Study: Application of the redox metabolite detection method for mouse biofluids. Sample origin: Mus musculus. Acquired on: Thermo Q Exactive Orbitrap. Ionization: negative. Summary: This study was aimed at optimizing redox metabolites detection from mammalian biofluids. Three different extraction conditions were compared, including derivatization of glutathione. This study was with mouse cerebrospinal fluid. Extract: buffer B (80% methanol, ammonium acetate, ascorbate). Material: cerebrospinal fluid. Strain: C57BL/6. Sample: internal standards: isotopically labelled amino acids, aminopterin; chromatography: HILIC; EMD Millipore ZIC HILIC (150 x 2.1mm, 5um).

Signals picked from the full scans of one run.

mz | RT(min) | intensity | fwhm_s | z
321.211 | 6.94 | 1.8e4 | 9 | -
257.925 | 6.94 | 1.8e4 | 12 | -
426.861 | 6.94 | 1.7e4 | 23 | -
94.983 | 6.97 | 2.9e4 | 8 | -
94.984 | 6.97 | 2.4e4 | 8 | -
143.046 | 6.97 | 2.1e4 | 20 | -
149.995 | 6.97 | 1.8e4 | 18 | -
144.111 | 6.99 | 6.2e4 | 103 | -
194.940 | 6.99 | 3.8e4 | 54 | -
134.047 | 6.99 | 3.4e4 | 8 | -
140.966 | 6.99 | 2.7e4 | 33 | -
125.097 | 6.99 | 1.9e4 | 9 | -
74.025 | 6.99 | 1.9e4 | 27 | -
320.896 | 7.02 | 5.4e4 | 53 | -
294.904 | 7.02 | 4.9e4 | 57 | -
262.908 | 7.02 | 2.8e4 | 20 | -
93.019 | 7.02 | 2.7e4 | 12 | -
153.092 | 7.02 | 2.7e4 | 42 | -
182.964 | 7.02 | 2.6e4 | 42 | -
299.044 | 7.02 | 2.5e4 | 5 | -
246.930 | 7.02 | 2.5e4 | 42 | -
138.056 | 7.02 | 2.2e4 | 9 | -
108.046 | 7.02 | 2.2e4 | 9 | -
138.942 | 7.02 | 2.0e4 | 72 | -
224.028 | 7.02 | 1.8e4 | 33 | -
130.096 | 7.02 | 1.7e4 | 6 | -
290.052 | 7.04 | 2.8e4 | 14 | -
99.020 | 7.04 | 2.3e4 | 26 | -
156.943 | 7.07 | 6.0e4 | 38 | -
215.020 | 7.07 | 4.2e4 | 17 | -
276.932 | 7.07 | 3.6e4 | 47 | -
107.036 | 7.07 | 2.7e4 | 8 | -
162.960 | 7.10 | 1.2e5 | 72 | -
285.073 | 7.10 | 5.3e4 | 8 | -
280.903 | 7.10 | 3.2e4 | 17 | -
123.009 | 7.10 | 2.5e4 | 26 | -
287.005 | 7.10 | 1.9e4 | 12 | -
221.119 | 7.10 | 1.9e4 | 7 | -
238.128 | 7.10 | 1.9e4 | 6 | -
269.213 | 7.10 | 1.8e4 | 6 | -
280.207 | 7.10 | 1.7e4 | 29 | -
96.977 | 7.12 | 1.1e5 | 9 | -
125.097 | 7.12 | 2.1e4 | 33 | -
233.191 | 7.12 | 2.0e4 | 12 | -
112.040 | 7.12 | 1.9e4 | 17 | -
134.047 | 7.15 | 2.3e4 | 9 | -
167.058 | 7.15 | 1.7e4 | 6 | -
204.913 | 7.17 | 6.8e4 | 72 | -
127.003 | 7.17 | 6.2e4 | 6 | -
93.019 | 7.17 | 3.0e4 | 11 | -
111.045 | 7.17 | 2.4e4 | 35 | -
329.063 | 7.17 | 2.3e4 | 14 | -
166.066 | 7.17 | 1.7e4 | 11 | -
189.997 | 7.20 | 1.1e5 | 17 | -
185.009 | 7.20 | 9.5e4 | 6 | -
352.089 | 7.20 | 3.5e4 | 36 | -
211.134 | 7.20 | 3.0e4 | 48 | -
230.975 | 7.20 | 2.5e4 | 5 | -
212.002 | 7.20 | 2.4e4 | 81 | -
279.036 | 7.20 | 2.3e4 | 6 | -
165.997 | 7.20 | 2.0e4 | 32 | -
227.020 | 7.20 | 1.9e4 | 6 | -
320.063 | 7.20 | 1.8e4 | 8 | -
330.935 | 7.20 | 1.8e4 | 18 | -
244.906 | 7.22 | 4.9e4 | 35 | -
303.985 | 7.22 | 4.2e4 | 15 | -
131.016 | 7.22 | 3.1e4 | 18 | -
221.182 | 7.22 | 2.8e4 | 6 | -
159.103 | 7.22 | 2.4e4 | 44 | -
308.953 | 7.22 | 2.1e4 | 20 | -
125.036 | 7.22 | 2.1e4 | 50 | -
211.025 | 7.22 | 1.8e4 | 6 | -
165.077 | 7.22 | 1.7e4 | 11 | -
105.016 | 7.25 | 9.2e4 | 11 | -
119.050 | 7.25 | 4.2e4 | 103 | -
128.997 | 7.25 | 2.8e4 | 78 | -
167.038 | 7.25 | 2.5e4 | 39 | -
80.012 | 7.25 | 1.9e4 | 15 | -
244.985 | 7.25 | 1.9e4 | 17 | -
104.991 | 7.25 | 1.7e4 | 6 | -
194.082 | 7.27 | 2.9e4 | 39 | -
197.009 | 7.27 | 2.1e4 | 14 | -
269.212 | 7.27 | 1.9e4 | 6 | -
197.097 | 7.27 | 1.7e4 | 9 | -
127.004 | 7.30 | 4.4e4 | 8 | -
234.158 | 7.30 | 3.1e4 | 11 | -
126.020 | 7.30 | 2.8e4 | 9 | -
206.031 | 7.30 | 2.8e4 | 27 | -
219.040 | 7.30 | 2.3e4 | 9 | -
153.019 | 7.30 | 2.3e4 | 17 | -
149.061 | 7.30 | 2.2e4 | 27 | -
166.023 | 7.30 | 2.1e4 | 15 | -
207.997 | 7.32 | 1.0e5 | 15 | -
330.980 | 7.32 | 2.8e4 | 12 | -
157.051 | 7.32 | 2.5e4 | 42 | -
233.028 | 7.34 | 9.5e4 | 17 | -
285.974 | 7.34 | 2.5e4 | 19 | -
286.971 | 7.35 | 1.1e5 | 14 | -
145.012 | 7.35 | 6.1e4 | 17 | -
222.915 | 7.35 | 5.4e4 | 60 | -
